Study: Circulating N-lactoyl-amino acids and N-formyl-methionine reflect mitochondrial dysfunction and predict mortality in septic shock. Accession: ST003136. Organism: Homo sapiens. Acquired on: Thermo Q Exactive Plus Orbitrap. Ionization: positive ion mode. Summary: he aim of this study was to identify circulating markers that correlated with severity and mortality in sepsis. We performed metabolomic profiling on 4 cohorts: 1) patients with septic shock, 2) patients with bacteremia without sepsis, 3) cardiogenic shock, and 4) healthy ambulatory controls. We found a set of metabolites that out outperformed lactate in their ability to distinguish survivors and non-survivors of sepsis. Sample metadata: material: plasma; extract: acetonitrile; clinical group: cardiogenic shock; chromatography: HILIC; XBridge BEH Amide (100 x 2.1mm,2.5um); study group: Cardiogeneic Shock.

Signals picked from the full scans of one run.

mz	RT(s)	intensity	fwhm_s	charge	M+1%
576.700	339	2.6e5	5	-	-
288.075	339	2.3e5	5	-	-
372.752	339	8.3e4	5	-	-
538.744	339	8.2e4	5	-	-
81.045	339	7.9e4	5	-	-
97.040	339	4.5e4	5	-	-
163.110	340	1.0e6	5	-	-
370.230	340	9.1e5	6	-	-
74.060	340	8.4e5	6	-	-
170.092	340	6.2e5	9	-	-
111.148	340	5.6e5	5	-	-
103.039	340	4.8e5	5	-	-
361.173	340	4.4e5	5	-	-
199.001	340	1.9e5	5	-	-
100.076	340	1.1e5	5	-	-
86.060	340	1.0e5	13	-	-
229.155	341	2.7e5	7	-	-
122.964	342	1.1e6	5	-	-
274.910	342	7.5e5	3	-	-
339.038	342	5.7e5	3	-	-
98.058	342	5.5e5	7	-	-
414.897	342	5.1e5	6	-	-
156.042	342	4.0e5	16	-	-
694.987	343	1.1e6	10	-	-
328.035	343	1.0e6	5	-	-
546.955	343	9.8e5	8	-	-
449.981	343	9.5e5	8	-	-
628.959	343	7.7e5	6	-	-
718.948	343	7.7e5	5	-	-
800.951	343	7.4e5	3	-	-
301.035	343	7.4e5	8	-	-
882.954	343	5.2e5	9	-	-
505.954	343	5.0e5	7	-	-
693.922	343	4.7e5	7	-	-
722.942	343	4.6e5	11	-	-
298.025	343	4.2e5	9	-	-
465.041	343	2.5e5	8	-	-
383.038	343	2.2e5	5	-	-
575.976	344	1.1e6	7	-	-
140.047	344	1.0e6	9	-	-
698.980	344	6.6e5	8	-	-
268.848	344	5.2e5	10	-	-
763.944	344	4.6e5	6	-	-
739.982	344	4.3e5	9	-	-
862.987	344	3.9e5	9	-	-
84.081	344	2.5e5	9	-	-
366.012	346	1.1e6	6	-	-
614.028	346	1.1e6	6	-	-
244.006	346	1.1e6	6	-	-
530.018	346	1.1e6	6	-	-
391.980	346	9.6e5	6	-	-
696.031	346	9.0e5	6	-	-
307.971	346	8.4e5	6	-	-
202.006	346	7.6e5	7	-	-
612.021	346	7.0e5	6	-	-
241.998	346	6.4e5	5	-	-
694.024	346	6.3e5	7	-	-
778.034	346	6.1e5	6	-	-
78.046	346	6.0e5	6	-	-
555.986	346	5.7e5	7	-	-
637.989	346	4.8e5	6	-	-
473.983	346	4.8e5	7	-	-
389.973	346	4.1e5	6	-	-
629.481	346	4.1e5	6	-	-
635.983	346	4.0e5	7	-	-
506.476	346	3.9e5	5	-	-
588.479	346	3.6e5	7	-	-
301.990	346	3.5e5	5	-	-
471.976	346	3.0e5	5	-	-
616.497	346	3.0e5	5	-	-
534.493	346	2.8e5	7	-	-
776.990	347	6.2e5	11	-	-
104.986	347	6.2e5	10	-	-
587.957	347	5.4e5	14	-	-
535.497	347	4.9e5	6	-	-
547.477	347	3.1e5	5	-	-
104.956	348	8.8e5	11	-	-
268.853	348	6.8e5	14	-	-
908.483	348	6.4e5	11	-	-
949.484	348	6.2e5	10	-	-
84.555	348	5.8e5	8	-	-
268.966	348	5.3e5	11	-	-
105.004	348	4.9e5	17	-	-
186.909	348	4.9e5	22	-	-
269.027	348	4.7e5	14	-	-
792.964	348	4.0e5	14	-	-
269.049	348	4.0e5	6	-	-
600.019	348	2.8e5	17	-	-
93.667	348	2.6e5	9	-	-
699.504	348	2.5e5	5	-	-
299.010	348	2.3e5	15	-	-
203.053	348	1.6e5	6	-	-
75.444	349	1.1e6	6	-	-
336.986	349	7.4e5	36	-	-
500.992	349	6.1e5	20	-	-
966.022	349	5.3e5	6	-	-
135.003	349	4.3e5	36	-	-
884.522	349	3.6e5	8	-	-
87.218	349	3.5e5	8	-	-
556.008	349	3.5e5	7	-	-
